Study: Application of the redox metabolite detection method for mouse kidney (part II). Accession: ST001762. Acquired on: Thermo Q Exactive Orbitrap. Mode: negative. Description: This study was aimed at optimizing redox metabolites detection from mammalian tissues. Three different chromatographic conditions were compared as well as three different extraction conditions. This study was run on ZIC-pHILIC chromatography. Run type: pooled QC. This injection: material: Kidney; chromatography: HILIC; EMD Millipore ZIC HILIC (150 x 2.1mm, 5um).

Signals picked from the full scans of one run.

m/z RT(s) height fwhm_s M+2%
228.081 555 7.8e4 4 -
391.032 555 7.4e4 4 -
238.020 555 7.2e4 6 -
334.075 555 6.7e4 3 -
334.104 555 6.7e4 4 -
572.051 555 6.6e4 4 -
379.069 556 1.7e5 11 -
237.124 556 1.7e5 40 -
418.001 556 1.4e5 9 -
362.048 556 9.1e4 4 -
371.066 556 8.8e4 6 -
393.013 556 8.6e4 6 -
221.182 556 7.7e4 4 -
340.060 556 7.5e4 4 -
73.680 556 7.1e4 7 -
618.069 556 6.7e4 15 -
396.006 556 6.4e4 4 -
514.017 556 6.1e4 4 -
250.025 556 6.1e4 16 -
364.042 556 5.7e4 4 -
128.035 558 2.6e5 21 -
96.977 558 2.3e5 10 -
73.569 558 2.2e5 13 -
128.997 558 1.8e5 36 -
73.568 558 1.5e5 12 -
543.015 558 9.3e4 8 -
125.900 558 8.4e4 19 -
447.023 558 6.1e4 4 -
371.083 559 3.8e5 12 -
188.056 559 3.6e5 13 -
343.076 559 1.1e5 7 -
465.028 559 7.9e4 6 -
520.035 559 7.8e4 4 -
460.900 559 7.2e4 15 -
220.147 559 6.7e4 4 -
305.051 559 6.1e4 12 -
75.045 559 5.9e4 24 -
299.100 559 5.8e4 12 -
228.205 559 5.6e4 4 -
309.046 559 5.5e4 7 -
73.681 559 5.2e4 7 -
374.054 559 4.7e4 6 -
394.965 561 1.6e5 11 -
131.046 561 4.3e5 13 -
335.065 561 3.8e5 12 -
123.902 561 1.9e5 28 -
121.041 561 1.7e5 33 -
684.087 561 1.6e5 13 5
185.155 561 1.5e5 161 -
239.059 561 1.1e5 12 -
562.037 561 1.1e5 11 -
292.058 561 1.1e5 12 -
122.033 561 9.5e4 33 -
366.068 561 9.4e4 9 -
122.036 561 8.0e4 162 -
682.131 561 7.8e4 10 -
340.126 561 7.8e4 9 -
206.031 561 7.0e4 12 -
200.174 561 6.3e4 6 -
256.939 561 6.1e4 18 -
275.125 561 5.9e4 9 -
249.171 561 5.7e4 22 -
297.153 561 5.0e4 4 -
382.063 561 5.0e4 15 -
167.044 562 2.4e5 10 -
103.999 562 2.0e5 69 -
133.087 562 2.0e5 440 -
458.902 562 1.1e5 16 -
478.068 562 9.3e4 9 -
558.065 562 8.2e4 15 -
223.134 562 7.6e4 5 -
154.087 562 6.0e4 24 -
337.078 562 5.5e4 14 -
311.062 562 5.4e4 9 -
331.000 562 4.6e4 7 -
116.959 564 1.6e5 314 -
321.046 564 1.3e5 16 -
231.098 564 1.2e5 13 -
341.109 564 1.2e5 11 -
199.000 564 9.5e4 86 -
152.980 564 7.5e4 9 -
103.040 564 6.3e4 16 -
187.109 565 1.4e5 13 -
295.885 565 1.4e5 15 -
130.014 565 1.1e5 12 -
143.035 565 8.1e4 10 -
238.020 565 6.6e4 9 -
137.940 565 5.3e4 28 -
133.066 565 5.3e4 10 -
324.094 567 3.5e5 15 -
353.053 567 2.2e5 18 -
274.950 567 3.4e5 27 -
105.936 567 2.2e5 133 -
156.943 567 1.6e5 15 -
251.052 567 1.4e5 37 -
297.883 567 1.2e5 9 -
228.932 567 9.2e4 9 -
226.996 567 8.9e4 12 -
170.028 567 7.9e4 25 -
96.985 567 7.7e4 24 -
138.941 567 6.4e4 9 -
247.982 567 6.1e4 3 -
535.026 567 6.0e4 12 -
269.964 567 5.9e4 7 -
250.947 567 5.2e4 3 -
306.083 567 4.8e4 6 -
389.034 567 4.7e4 7 -
122.968 568 2.1e5 16 -
102.056 568 1.7e5 15 -
140.978 568 1.1e5 13 -
222.915 568 6.9e4 11 -
223.109 568 5.3e4 14 -
204.913 568 5.2e4 9 -
188.939 570 1.4e5 13 -
107.934 570 1.4e5 21 -
217.083 570 1.2e5 15 -
258.921 570 7.0e4 15 -
173.958 570 6.7e4 9 -
185.118 570 6.6e4 44 -
206.950 570 5.4e4 9 -
122.025 570 5.4e4 9 -
139.076 570 4.8e4 7 -
397.018 570 4.6e4 4 -
172.958 571 4.3e5 16 -
175.017 571 1.9e5 10 -
254.015 571 1.8e5 19 -
119.050 571 9.4e4 167 -
94.993 571 8.6e4 18 -
127.040 571 7.1e4 25 -
366.042 571 7.0e4 7 -
154.947 571 6.2e4 15 -
220.147 571 5.8e4 6 -
261.109 573 1.3e5 10 -
356.976 573 1.3e5 21 -
293.042 573 1.2e5 9 -
238.870 573 5.3e4 10 -
166.029 573 5.3e4 12 -
234.872 573 4.8e4 9 -
146.038 574 1.6e5 15 -
273.992 574 1.4e5 10 -
291.953 574 5.5e4 28 -
223.994 574 5.4e4 9 -
239.140 574 4.9e4 25 -
497.163 574 4.9e4 9 -
141.056 574 4.7e4 16 -
277.943 576 3.9e5 34 -
208.020 576 3.8e5 13 -
225.099 576 2.9e5 12 -
186.026 576 1.4e5 18 -
344.060 576 1.2e5 10 -
241.996 576 7.7e4 12 -
185.082 576 7.2e4 18 -
382.101 576 7.0e4 15 -
200.174 576 6.6e4 10 -
173.082 576 6.0e4 15 -
237.871 576 5.8e4 10 -
375.019 576 5.7e4 7 -
92.022 576 5.5e4 35 -
449.056 576 5.4e4 7 -
279.939 576 5.1e4 10 -
86.000 576 4.9e4 16 -
201.077 576 4.7e4 12 -
321.130 577 3.1e5 15 -
131.035 577 2.2e5 15 -
280.020 577 2.2e5 9 -
80.965 577 2.1e5 91 -
184.002 577 1.7e5 12 -
331.046 577 1.7e5 11 -
320.011 577 1.3e5 9 -
130.051 577 9.9e4 21 -
353.037 577 6.5e4 12 -
506.099 577 6.0e4 6 -
330.131 577 5.1e4 13 -
93.018 577 4.9e4 16 -
327.997 577 4.8e4 12 -
338.073 578 4.9e5 14 -
337.063 578 4.3e5 12 -
331.055 578 8.7e4 10 -
152.060 579 1.6e5 13 -
353.028 579 1.2e5 11 -
426.065 579 1.1e5 13 -
155.108 579 1.0e5 147 -
163.062 579 1.0e5 164 -
188.963 579 9.1e4 7 -
337.051 579 9.1e4 9 -
103.059 579 8.5e4 10 -
241.144 579 6.6e4 13 -
131.071 579 6.1e4 15 -
302.002 579 5.3e4 12 -
153.092 579 5.3e4 18 -
125.024 579 4.9e4 6 -
285.002 579 4.8e4 9 -
322.078 579 4.8e4 7 -
568.085 579 4.7e4 7 -
258.038 580 5.3e4 6 -
104.035 580 2.9e5 15 -
205.160 580 1.3e5 48 -
335.074 580 8.9e4 12 -
360.055 580 7.6e4 10 -
574.102 580 6.4e4 7 -
264.109 580 6.2e4 10 -
199.134 580 5.9e4 15 -
364.985 580 5.7e4 5 -
225.150 580 5.5e4 7 -
322.134 580 5.3e4 13 -
187.061 580 5.0e4 6 -
369.044 582 4.4e5 11 -
78.959 582 2.9e5 12 -
147.043 582 2.2e5 13 -
129.039 582 1.8e5 13 -
390.081 582 1.7e5 13 -
315.069 582 1.1e5 10 -
250.019 582 1.1e5 12 -
318.023 582 8.4e4 9 -
227.960 582 7.4e4 6 -
277.056 582 6.8e4 15 -
246.971 582 6.3e4 4 -
405.066 583 1.8e5 10 -
292.067 583 8.7e4 12 -
348.023 583 8.6e4 6 -
361.102 583 6.0e4 12 -
183.971 583 4.4e5 13 -
202.003 583 2.3e5 19 -
201.981 583 2.0e5 10 -
216.052 583 1.7e5 19 -
195.906 583 1.4e5 36 -
272.883 583 1.3e5 11 -
560.082 583 1.1e5 9 -
260.089 583 1.0e5 9 -
200.174 583 7.7e4 48 -
215.046 583 6.7e4 7 -
211.134 583 5.8e4 13 -
103.040 583 5.2e4 10 -
165.997 583 5.1e4 21 -
238.870 583 4.8e4 10 -
451.087 585 1.7e5 9 -
223.029 585 7.7e4 4 -
370.047 585 6.9e4 10 -
157.051 585 6.8e4 68 -
193.024 585 6.7e4 22 -
388.014 585 6.3e4 9 -
110.025 585 5.8e4 22 -
317.030 585 5.3e4 4 -
522.171 585 5.0e4 9 -
96.009 585 5.0e4 6 -
277.144 585 4.8e4 4 -
234.158 585 4.7e4 6 -
267.072 585 4.7e4 6 -
301.065 586 4.3e5 10 -
146.053 586 2.3e5 9 -
429.105 586 2.2e5 8 -
320.062 586 1.9e5 15 -
156.030 586 1.4e5 13 -
423.030 586 1.3e5 11 -
329.112 586 1.1e5 7 -
240.871 586 7.6e4 19 -
218.067 586 7.3e4 10 -
506.055 586 7.0e4 6 -
278.052 586 6.3e4 10 -
546.127 586 6.2e4 4 -
406.076 586 5.6e4 11 -
525.037 587 1.3e5 14 -
435.078 587 6.9e4 17 -
391.050 587 5.2e4 9 -
236.030 588 3.9e5 14 -
369.068 588 2.6e5 9 -
397.115 588 1.8e5 9 -
313.974 588 1.4e5 11 -
324.057 588 1.4e5 10 -
127.999 588 1.1e5 53 -
224.023 588 8.3e4 4 -
351.094 588 8.1e4 9 -
323.047 588 7.6e4 10 -
308.062 588 6.9e4 8 -
580.047 588 6.0e4 12 -
192.911 588 5.7e4 9 -
235.121 588 5.1e4 4 -
248.518 588 4.9e4 4 -
115.040 589 3.4e5 529 -
251.024 589 2.8e5 15 -
116.046 589 1.8e5 18 -
320.691 589 1.7e5 11 -
146.025 589 7.5e4 92 -
229.959 589 7.2e4 7 -
199.098 589 6.1e4 28 -
276.023 589 5.7e4 7 -
169.986 589 5.6e4 12 -
182.009 589 5.4e4 7 -
247.093 589 5.2e4 9 -
287.050 591 3.9e5 11 -
88.040 591 3.4e5 15 -
114.020 591 1.8e5 19 -
315.096 591 1.1e5 10 -
143.976 591 9.6e4 12 -
135.045 591 9.5e4 97 -
91.040 591 8.3e4 83 -
100.934 591 7.4e4 16 -
159.066 591 7.1e4 27 -
99.045 591 7.0e4 33 -
143.035 591 6.8e4 66 -
142.051 591 6.1e4 13 -
270.006 591 6.0e4 12 -
187.061 591 5.7e4 6 -
86.025 591 5.6e4 12 -
369.057 591 5.6e4 15 -
130.015 591 5.4e4 10 -
279.030 591 5.2e4 5 -
269.089 591 4.7e4 13 -
283.105 591 4.7e4 10 -
446.034 592 4.5e5 14 -
320.357 592 3.7e5 13 -
122.985 592 2.0e5 15 -
160.061 592 1.9e5 13 -
386.063 592 1.8e5 10 16
231.955 592 1.7e5 14 -
137.041 592 1.5e5 12 -
194.005 592 1.5e5 16 -
337.078 592 1.3e5 10 -
143.916 592 1.2e5 33 -
152.012 592 1.1e5 13 -
133.027 592 9.4e4 10 -
963.091 592 8.0e4 13 -
343.092 592 6.8e4 9 -
250.093 592 6.5e4 12 -
339.200 592 5.8e4 3 -
309.032 592 5.7e4 9 -
123.999 592 5.2e4 12 -
205.960 594 2.8e5 17 -
132.025 594 1.5e5 10 -
218.030 594 1.5e5 59 -
278.528 594 1.4e5 13 -
207.956 594 1.2e5 17 -
187.988 594 9.3e4 15 -
372.971 594 8.4e4 32 -
131.083 594 8.4e4 18 -
185.082 594 8.3e4 61 -
153.092 594 6.4e4 10 -
203.050 594 6.4e4 13 -
221.182 594 5.1e4 19 -
304.044 595 3.5e5 9 -
134.047 595 3.3e5 18 -
174.088 595 1.5e5 14 -
354.073 595 1.2e5 10 -
149.097 595 8.9e4 168 -
229.029 595 6.8e4 11 -
257.125 595 6.2e4 16 -
326.026 597 2.4e5 9 -
96.977 597 2.3e5 24 -
365.002 597 1.0e5 8 -
346.040 597 9.6e4 11 -
226.964 597 5.5e4 9 -
448.029 597 5.0e4 16 -
114.936 597 4.9e4 50 -
270.931 598 3.1e5 12 -
381.044 598 3.9e5 10 -
192.988 598 3.8e5 12 -
343.020 598 2.9e5 8 -
290.099 598 2.0e5 13 -
248.984 598 1.2e5 10 -
284.039 598 1.1e5 7 -
213.982 598 9.9e4 66 -
155.071 598 7.7e4 91 -
162.041 598 6.8e4 26 -
348.008 598 5.5e4 7 -
294.179 598 5.2e4 14 -
141.056 598 4.7e4 13 -
394.965 599 4.0e5 3 -
347.039 599 8.3e4 6 -
87.045 599 2.8e5 203 -
117.929 599 2.5e5 20 -
578.960 599 1.4e5 18 -
448.005 599 1.3e5 12 -
300.049 599 1.2e5 24 -
114.934 599 1.1e5 26 -
176.056 599 1.1e5 12 -
355.052 599 9.2e4 24 -
316.890 599 8.3e4 8 -
364.050 599 5.7e4 12 -
187.061 599 5.7e4 8 -
290.967 599 5.4e4 11 -
159.066 599 5.2e4 45 -
216.135 599 5.0e4 12 -
107.050 599 5.0e4 31 -
326.962 599 4.9e4 5 -
391.033 602 2.6e5 20 -
426.955 602 1.5e5 21 -
149.034 602 1.5e5 28 -
118.041 602 1.2e5 161 -
246.955 602 1.1e5 8 -
112.999 602 8.5e4 40 -
385.015 602 8.1e4 11 -
408.046 602 8.1e4 25 -
170.028 602 7.5e4 66 -
147.024 602 7.0e4 9 -
297.912 602 6.8e4 10 -
118.927 602 6.8e4 21 -
223.134 602 5.9e4 6 -
288.950 602 5.6e4 9 -
272.934 602 5.4e4 10 -
111.020 602 5.1e4 26 -
